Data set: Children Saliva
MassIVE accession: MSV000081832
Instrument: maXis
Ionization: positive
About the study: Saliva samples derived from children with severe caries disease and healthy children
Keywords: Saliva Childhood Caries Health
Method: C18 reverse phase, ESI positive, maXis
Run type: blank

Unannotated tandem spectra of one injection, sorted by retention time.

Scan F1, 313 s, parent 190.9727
167.9501, 999; 149.9556, 572; 121.0050, 450
175.0937, 392; 162.9875, 312; 144.9803, 299
169.0060, 280; 176.0000, 276; 155.9764, 273
123.9663, 263; 149.9394, 241; 169.9522, 241
114.9696, 235; 105.9693, 222

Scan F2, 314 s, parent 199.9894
158.0025, 999; 159.9684, 656; 158.9688, 649
176.0128, 621; 199.9917, 548; 176.9738, 489
115.9809, 440; 106.9907, 416; 162.9923, 361
114.9504, 354; 177.9585, 333; 137.9574, 326
183.0824, 326; 157.1188, 264

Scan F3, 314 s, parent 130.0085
130.0075, 999; 88.9811, 211; 106.9921, 130
97.0059, 108; 102.0210, 31; 85.9593, 23

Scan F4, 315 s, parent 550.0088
526.9881, 999; 115.9572, 434; 364.0340, 230
397.2298, 223; 536.9969, 213; 246.8606, 211
529.4802, 198; 538.5089, 193; 133.9685, 187
438.9085, 181; 548.3846, 176; 258.9631, 174
237.9727, 170; 166.9351, 162

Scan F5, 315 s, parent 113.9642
113.9638, 999; 98.9353, 61

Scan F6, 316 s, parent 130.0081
130.0069, 999; 90.0085, 136; 124.9996, 100
78.9957, 88; 120.0188, 83; 88.8977, 79
88.9820, 75

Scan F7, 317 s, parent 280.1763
89.0254, 999; 151.0220, 672; 207.0780, 335
256.9599, 214; 107.0340, 203; 168.9407, 196
90.0296, 189; 269.9598, 172; 170.9718, 163
111.1131, 160; 119.0694, 160; 240.0077, 160
237.9971, 153; 149.0477, 151

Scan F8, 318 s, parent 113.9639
114.0924, 999; 113.9632, 799; 113.0738, 151
113.0192, 77; 113.9949, 21; 114.1490, 15

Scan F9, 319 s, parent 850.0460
808.0029, 999; 850.0466, 851; 184.0689, 274
809.0038, 273; 264.9239, 137; 554.7711, 115
696.6697, 114; 451.9511, 113; 417.1837, 110
808.9523, 106; 268.9757, 105; 518.7980, 102
675.9774, 99; 687.2738, 98

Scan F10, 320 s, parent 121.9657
121.9659, 999; 113.9620, 797; 116.9823, 150
115.9432, 147; 97.9341, 124

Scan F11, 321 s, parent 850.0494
807.9957, 999; 850.0391, 420; 675.9760, 281
808.9899, 252; 809.0373, 240; 273.0017, 141
299.9211, 136; 153.0005, 117; 724.8682, 115
184.0737, 114; 115.9547, 103; 186.0787, 103
392.4073, 101; 694.0025, 100

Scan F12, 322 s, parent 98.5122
87.0051, 999; 77.9969, 305; 96.0090, 294

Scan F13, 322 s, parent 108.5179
99.0120, 999; 96.0125, 719; 87.0042, 701
90.9529, 359; 100.8741, 158

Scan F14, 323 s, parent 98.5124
87.0031, 999; 90.0100, 376; 77.9973, 80

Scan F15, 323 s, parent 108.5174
89.0080, 999; 82.9960, 901; 80.9436, 865
90.9495, 743; 99.0255, 341

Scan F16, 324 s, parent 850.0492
808.0025, 999; 850.0540, 529; 184.0740, 409
809.0061, 226; 675.9760, 132; 339.9353, 118
594.8004, 95; 510.2753, 88; 260.8605, 81
436.9258, 76; 305.2423, 75; 185.0813, 74
387.1371, 74; 807.1176, 74

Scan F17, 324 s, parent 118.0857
118.0824, 999; 95.5074, 315; 90.8995, 154
107.5161, 114; 108.3837, 48

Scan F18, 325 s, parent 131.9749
113.9655, 999; 121.9644, 645; 112.0139, 445
90.9896, 440; 91.9546, 390; 122.0191, 309
108.9052, 263; 90.8766, 100

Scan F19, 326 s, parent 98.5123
98.5125, 999; 89.5075, 659; 77.9980, 427
96.0105, 337; 92.4082, 37

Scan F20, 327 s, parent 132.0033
132.0048, 999; 112.0186, 746; 121.9666, 565
113.9635, 510; 89.9442, 430; 90.9054, 316
104.0107, 312; 88.0132, 291; 86.0948, 264
108.9951, 260; 121.0492, 201; 118.9848, 111

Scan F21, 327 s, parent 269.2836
125.1338, 999; 111.1162, 783; 122.0979, 723
123.1124, 685; 253.1924, 685; 264.9726, 618
151.1478, 544; 97.0997, 536; 109.1127, 536
263.0955, 514; 191.1170, 500; 227.1221, 440
198.0646, 432; 256.2004, 432

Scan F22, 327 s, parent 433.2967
433.2989, 999; 178.9995, 447; 403.2414, 312
213.0025, 303; 147.9985, 266; 199.0078, 263
255.9995, 263; 304.8837, 260; 378.8796, 255
329.8191, 246; 424.3370, 238; 392.1709, 232
194.9924, 229; 391.1069, 220

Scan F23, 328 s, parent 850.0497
807.9975, 999; 850.0456, 432; 809.0005, 252
184.0750, 211; 809.0463, 131; 563.9795, 119
471.9385, 94; 535.9151, 82; 248.9145, 79
670.5579, 75; 175.9453, 71; 810.7738, 65
810.0333, 63; 428.0371, 58

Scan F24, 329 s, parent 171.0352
130.0084, 999; 148.0188, 565; 149.9438, 388
129.9385, 205; 132.0100, 140; 157.0184, 125
149.9250, 112; 97.1033, 86

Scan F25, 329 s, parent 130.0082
130.0078, 999; 116.9757, 163; 82.9963, 139
87.0032, 139; 120.0239, 134; 88.0134, 119
86.0428, 118; 78.9938, 92; 113.0726, 91
88.9836, 86; 102.0101, 66

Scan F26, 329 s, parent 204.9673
186.9539, 999; 204.9691, 385; 174.1147, 381
201.1963, 381; 163.9395, 349; 149.0207, 345
114.9714, 333; 132.9817, 317; 186.1172, 305
136.0994, 293; 97.9700, 289; 102.0562, 221

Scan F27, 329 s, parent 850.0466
808.0012, 999; 184.0696, 540; 850.0500, 405
847.7124, 343; 563.9709, 220; 808.9811, 156
125.0004, 152; 609.9946, 115; 834.4458, 113
671.5029, 111; 215.9694, 107; 803.2150, 104
368.8966, 102; 313.9005, 101

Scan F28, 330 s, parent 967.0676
922.0139, 999; 923.0072, 153; 924.0202, 108
677.9721, 71; 744.3754, 47; 444.9043, 46
790.0197, 46; 782.5234, 44

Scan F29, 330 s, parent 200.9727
158.9606, 999; 159.9659, 353; 159.9429, 351
182.9682, 351; 159.9867, 313; 156.1061, 306
176.9762, 284; 132.9727, 242; 141.9219, 226
169.9743, 207; 181.0474, 194; 161.0233, 186
172.9987, 183; 177.9777, 178

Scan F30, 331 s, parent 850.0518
807.9957, 999; 184.0735, 310; 850.0475, 280
808.9982, 213; 543.9648, 120; 185.0795, 115
652.5281, 100; 847.6988, 76; 760.4346, 73
845.6665, 71; 675.9695, 70; 483.5003, 69
399.0217, 68; 655.9775, 65

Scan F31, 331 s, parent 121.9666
121.9704, 999; 113.9640, 767; 111.9382, 458
99.9452, 409; 81.9358, 144

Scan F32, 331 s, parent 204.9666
91.9504, 999; 157.9978, 928; 76.0726, 785
163.9601, 754; 135.9431, 703; 177.9771, 561
137.0019, 530

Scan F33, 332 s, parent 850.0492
808.0046, 999; 184.0722, 544; 850.0476, 349
847.6865, 280; 809.0007, 256; 431.9523, 192
675.9750, 163; 524.1241, 161; 763.3390, 144
513.7713, 140; 486.9715, 132; 696.2789, 124
472.9626, 112; 788.0167, 97

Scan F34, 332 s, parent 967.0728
922.0115, 999; 923.0144, 227; 924.0550, 120
350.9734, 93; 228.1279, 71; 550.9053, 68
923.0954, 67; 228.8946, 65; 769.9770, 59
270.9997, 56; 698.9679, 52; 322.2463, 51
702.6788, 51; 229.9202, 50

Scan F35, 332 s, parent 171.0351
130.0085, 999; 148.0197, 935; 129.9361, 196
130.9634, 191; 95.0456, 186; 131.0128, 175
167.9599, 170; 148.9404, 161; 86.0189, 154
166.9445, 147; 147.9895, 136

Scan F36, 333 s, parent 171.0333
130.0103, 999; 148.0208, 438; 150.0175, 415
171.0364, 265; 111.9724, 210; 147.9492, 192
148.9754, 171; 153.1273, 166; 131.9245, 164
149.0126, 162; 88.9815, 146; 132.0029, 146

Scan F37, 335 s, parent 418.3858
418.3883, 999; 224.9949, 244; 380.2371, 190
241.1717, 187; 184.0750, 172; 408.3350, 171
172.1167, 158; 394.8372, 158; 312.3256, 142
386.8219, 140; 288.9681, 133; 398.0033, 129
416.2455, 126; 332.0947, 120

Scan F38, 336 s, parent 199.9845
176.0092, 999; 106.9911, 616; 116.9757, 594
158.0045, 565; 125.0005, 480; 177.9842, 480
128.9514, 472; 158.9551, 472; 160.1355, 409
176.9782, 405; 154.9880, 346; 115.9845, 329
178.0441, 325; 137.1190, 312

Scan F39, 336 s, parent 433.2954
433.2957, 999; 256.0004, 311; 180.9851, 281
179.0005, 248; 180.0017, 214; 394.1963, 203
182.9852, 193; 252.9437, 180; 390.9218, 176
408.9065, 171; 363.3255, 169; 197.0117, 161
388.8610, 159; 238.0079, 157

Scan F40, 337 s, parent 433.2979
433.3012, 999; 164.9911, 276; 159.0219, 209
370.2037, 209; 425.3120, 205; 181.1651, 187
389.8595, 180; 375.0514, 152; 236.0232, 146
413.1503, 144; 372.9095, 141; 184.1035, 133
259.2405, 133; 417.1080, 133

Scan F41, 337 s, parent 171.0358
130.0066, 999; 148.0208, 507; 132.0007, 205
113.9688, 175; 121.0002, 162; 150.0206, 160
129.9335, 148; 86.0234, 140; 88.9819, 115
150.9465, 112; 151.9435, 112; 149.0212, 110
153.1201, 110; 147.9432, 100

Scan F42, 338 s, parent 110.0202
110.0191, 999; 99.0156, 247; 87.0042, 182
99.9506, 97; 86.0063, 88; 82.9963, 76
89.0640, 71; 100.9442, 60; 90.0083, 55
102.0123, 37; 99.9290, 30; 98.9369, 13
96.0048, 10

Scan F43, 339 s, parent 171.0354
130.0081, 999; 88.9840, 277; 148.0167, 272
86.0201, 206; 131.9746, 188; 131.9292, 184
121.0013, 150; 152.1105, 146; 130.9628, 144
171.0318, 117; 78.9954, 113; 90.8997, 97

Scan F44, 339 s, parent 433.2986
433.2922, 999; 359.0927, 379; 277.2169, 322
166.0412, 315; 394.2993, 309; 178.9999, 285
341.3020, 285; 195.0023, 278; 327.1865, 278
200.9828, 275; 149.0929, 271; 93.0731, 251
367.8327, 248; 234.9082, 245

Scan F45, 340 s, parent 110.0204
110.0198, 999; 99.0139, 304; 87.0044, 243
90.0073, 222; 96.0098, 155; 77.9982, 116
82.9992, 116; 99.9478, 112; 83.9951, 78
81.9372, 77; 100.1138, 40

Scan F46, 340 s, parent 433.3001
433.2976, 999; 179.0009, 473; 184.9573, 396
197.0130, 373; 267.0868, 353; 276.1249, 350
210.9845, 346; 343.9010, 333; 388.0532, 330
229.0107, 313; 284.0105, 296; 180.0025, 293
352.2041, 280; 385.9702, 276

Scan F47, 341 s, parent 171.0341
130.0095, 999; 148.0208, 585; 129.9319, 185
131.9283, 174; 148.9473, 165; 147.9894, 151
88.0144, 149; 83.0830, 132; 90.9031, 132
97.0660, 125; 106.9881, 61; 148.9711, 55

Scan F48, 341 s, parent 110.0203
110.0191, 999; 87.0047, 449; 99.0135, 323
90.9489, 74; 88.0054, 68; 86.0054, 60
105.0178, 53; 98.0150, 50; 99.9508, 37
92.8963, 30; 100.0697, 22

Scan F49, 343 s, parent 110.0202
110.0196, 999; 87.0035, 617; 99.0131, 354
77.9993, 145; 96.0110, 136; 98.0104, 95
78.9963, 76; 97.8986, 64; 89.1000, 38
76.9969, 28

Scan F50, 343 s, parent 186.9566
181.9507, 999; 163.9415, 367; 163.1159, 338
145.9576, 307; 145.9306, 287; 144.9583, 218
186.9548, 200; 165.9744, 186; 168.1100, 165
114.9729, 161; 163.0060, 137; 145.1027, 123
163.9787, 114; 128.9487, 111

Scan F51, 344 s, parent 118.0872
118.0871, 999; 113.9622, 34

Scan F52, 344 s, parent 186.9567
163.9412, 999; 145.9292, 754; 181.9515, 715
186.9563, 591; 145.1057, 313; 145.9522, 276
163.1180, 268; 135.9465, 223; 164.1150, 211
128.9492, 210; 163.9642, 196; 181.1236, 171
114.9753, 169; 99.0655, 144

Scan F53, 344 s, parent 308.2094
179.0565, 999; 235.1414, 647; 291.1745, 440
235.1150, 370; 293.1787, 330; 141.9546, 326
121.0124, 313; 228.9483, 308; 302.8507, 295
298.0096, 290; 286.1726, 277; 231.0566, 255
291.2237, 251; 223.1172, 247

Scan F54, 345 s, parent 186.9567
145.9280, 999; 181.9532, 955; 163.9443, 927
163.1154, 848; 186.9561, 784; 128.9494, 739
164.1163, 670; 145.9458, 401; 139.9699, 334
163.9892, 331; 170.9905, 324; 162.9648, 312
182.9570, 272; 145.1058, 242

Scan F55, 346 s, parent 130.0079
130.0070, 999; 88.9843, 241; 86.0169, 104
97.0121, 99; 119.9772, 86; 89.9380, 70
89.9590, 67; 106.9879, 67; 121.0160, 24

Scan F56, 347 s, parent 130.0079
130.0094, 999; 78.9979, 171; 106.9908, 120
112.9534, 117; 86.0180, 110; 97.0067, 69

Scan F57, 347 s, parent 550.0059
526.9989, 999; 537.9869, 477; 538.5015, 340
527.4972, 321; 275.9637, 303; 109.0654, 300
528.9880, 280; 242.9216, 263; 321.9341, 247
227.9279, 238; 400.0034, 230; 387.4020, 214
334.2726, 212; 273.9327, 207

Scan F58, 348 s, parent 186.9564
163.9407, 999; 181.9509, 908; 163.1157, 552
186.9565, 470; 145.9262, 460; 146.9628, 231
145.9512, 207; 181.1259, 195; 128.9473, 160
163.9667, 155; 85.0673, 150; 146.1056, 150
114.9718, 123; 135.9463, 122

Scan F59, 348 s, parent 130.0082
130.0083, 999; 111.9729, 253; 113.0612, 225
86.0191, 213; 78.9983, 204; 97.0086, 166
88.9824, 121

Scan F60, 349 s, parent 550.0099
526.9975, 999; 538.5112, 680; 384.4626, 330
432.3155, 324; 540.4979, 302; 166.9434, 296
518.4554, 293; 358.2493, 290; 527.9965, 265
519.7604, 262; 254.8403, 256; 157.0826, 248
413.8661, 248; 547.0488, 242

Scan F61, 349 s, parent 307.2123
305.2437, 999; 278.0641, 371; 262.1277, 361
227.0368, 298; 219.8541, 260; 284.1102, 253
267.2259, 239; 201.9854, 225; 223.1167, 219
239.8698, 212; 289.2814, 205; 239.1162, 198
121.1041, 184; 226.9252, 180

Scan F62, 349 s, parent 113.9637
113.9633, 999; 103.0148, 154; 90.9459, 105
86.0608, 88; 91.9999, 85; 103.9593, 60

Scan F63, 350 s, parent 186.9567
181.9523, 999; 145.9300, 811; 163.9407, 797
163.1146, 722; 128.9535, 681; 186.9552, 519
145.1049, 466; 117.9326, 332; 142.9659, 298
182.9609, 261; 144.9602, 255; 164.1089, 253
105.9402, 235; 181.1220, 213

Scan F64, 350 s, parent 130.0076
130.0074, 999; 88.9768, 162; 124.9677, 145
97.0067, 133; 113.9611, 126

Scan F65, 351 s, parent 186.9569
163.9412, 999; 181.9496, 995; 186.9536, 846
145.1032, 507; 181.1237, 438; 145.9306, 412
163.1179, 321; 164.1192, 281; 146.9769, 271
83.0459, 256; 119.9789, 256; 146.9578, 256
128.9346, 163; 146.9311, 161

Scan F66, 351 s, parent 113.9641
113.9649, 999; 91.0028, 233; 104.0098, 194
90.9433, 171

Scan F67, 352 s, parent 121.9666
113.9630, 999; 91.0301, 252; 88.0227, 168
121.9636, 124; 103.9569, 120; 81.9334, 69

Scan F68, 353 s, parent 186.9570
145.9292, 999; 186.9551, 601; 163.9419, 438
163.1115, 304; 181.9548, 289; 128.9531, 207
116.0530, 190; 145.0088, 184; 145.9537, 172
148.0120, 165; 89.9377, 157; 105.9380, 151
164.9422, 151; 135.9400, 145

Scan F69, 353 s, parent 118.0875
118.0863, 999; 99.0142, 159

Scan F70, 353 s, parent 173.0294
131.9287, 999; 132.0013, 802; 149.9394, 625
150.0114, 484; 90.9746, 277; 132.9294, 270
122.0189, 214; 128.1037, 167; 148.0295, 153
159.9562, 153; 142.9706, 145; 103.9560, 142
156.1100, 142; 124.9685, 122

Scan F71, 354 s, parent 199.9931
158.0014, 999; 176.9701, 245; 199.9915, 240
158.9482, 238; 108.0951, 190; 141.0838, 188
146.9518, 173; 115.9817, 170; 183.1694, 161
116.9726, 160; 141.9333, 124; 114.9723, 123
113.9677, 119; 157.9365, 116

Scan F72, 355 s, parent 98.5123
87.0044, 999; 82.9766, 646; 89.9448, 467
83.1003, 288

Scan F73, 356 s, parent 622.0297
622.0302, 999; 540.0101, 114; 351.9649, 66
413.9774, 62; 475.9923, 52; 229.9246, 48
403.1469, 41; 289.9433, 41; 583.2051, 39
557.1831, 38; 192.9602, 38; 477.9779, 38
483.4150, 38; 544.8663, 34

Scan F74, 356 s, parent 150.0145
132.0043, 999; 150.0144, 563; 106.9657, 318
140.9630, 277; 121.0036, 271; 131.9253, 250
133.0163, 227; 128.0187, 171

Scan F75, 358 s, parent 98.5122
87.0040, 999; 86.0057, 578; 78.0011, 440
88.9295, 350

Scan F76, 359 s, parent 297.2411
297.2388, 999; 280.2282, 493; 221.1894, 464
265.0013, 439; 212.0353, 430; 223.0805, 418
255.1397, 401; 233.1611, 397; 134.9583, 385
109.0635, 372; 131.0752, 364; 213.1075, 360
279.2411, 360; 109.1302, 347

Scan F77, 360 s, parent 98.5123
77.9997, 999; 90.9538, 550; 96.0097, 550
87.0009, 523

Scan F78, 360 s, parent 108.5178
87.0036, 999; 90.9431, 514; 98.9499, 419
100.9996, 162

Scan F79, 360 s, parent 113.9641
114.0917, 999; 113.9644, 622; 113.0620, 70
114.0547, 41

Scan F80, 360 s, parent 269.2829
269.2805, 999; 170.9769, 280; 242.8905, 252
251.2131, 243; 240.2398, 229; 105.9633, 226
97.0987, 215; 223.1565, 209; 251.1624, 198
253.2151, 195; 89.9314, 177; 229.0033, 175
138.0915, 172; 247.1067, 143

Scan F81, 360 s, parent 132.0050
132.0037, 999; 121.9674, 718; 113.9645, 310
103.9530, 273; 122.9619, 186; 97.0164, 166
113.0241, 162; 88.0133, 143; 108.9864, 131
116.0268, 112; 83.9448, 110; 104.0013, 102

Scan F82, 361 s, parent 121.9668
113.9635, 999; 121.9656, 742

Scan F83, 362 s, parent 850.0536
807.9966, 999; 184.0728, 458; 850.0536, 287
809.0043, 122; 788.6359, 79; 675.9758, 75
566.9739, 74; 847.6772, 71; 839.5667, 68
250.0982, 64; 846.6873, 59; 830.6793, 54
482.1288, 50; 562.7395, 50

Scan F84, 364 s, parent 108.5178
98.5125, 999; 89.5044, 142; 88.5226, 112
77.9988, 82

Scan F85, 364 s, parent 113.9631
113.9630, 999; 90.9501, 224

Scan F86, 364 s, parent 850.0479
808.0112, 999; 184.0742, 930; 850.0494, 181
185.0779, 169; 808.9873, 135; 675.9863, 127
847.6729, 101; 245.9403, 100; 543.9691, 88
846.6038, 80; 656.0040, 76; 329.9492, 73
767.0237, 69; 617.0207, 67

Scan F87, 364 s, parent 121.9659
121.9659, 999; 113.9655, 316; 111.9710, 244
103.9535, 219

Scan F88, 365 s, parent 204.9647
158.0024, 999; 102.0534, 590; 146.9651, 538
188.1289, 427; 163.0009, 421; 186.1139, 409
141.9593, 403; 143.9952, 386; 163.0726, 350
170.1145, 339; 185.0951, 333; 189.1066, 315
186.9508, 292; 195.0064, 257

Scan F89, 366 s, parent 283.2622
283.2600, 999; 240.2675, 454; 171.9474, 450
109.1039, 356; 97.1000, 304; 249.2572, 284
101.0598, 274; 139.0699, 264; 247.1990, 261
267.2611, 255; 111.0822, 248; 251.8530, 242
223.2387, 222; 243.1092, 209

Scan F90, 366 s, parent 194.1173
194.1195, 999; 107.0506, 262; 135.0437, 193
149.1311, 149; 151.9425, 141; 169.9555, 132
106.9981, 119; 153.9523, 90

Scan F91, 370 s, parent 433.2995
433.2960, 999; 184.0729, 382; 214.9966, 363
352.1940, 334; 213.0065, 324; 219.9436, 321
393.2264, 312; 426.3097, 305; 166.9815, 286
272.0717, 283; 180.0021, 276; 210.9884, 276
409.0695, 260; 180.0247, 257
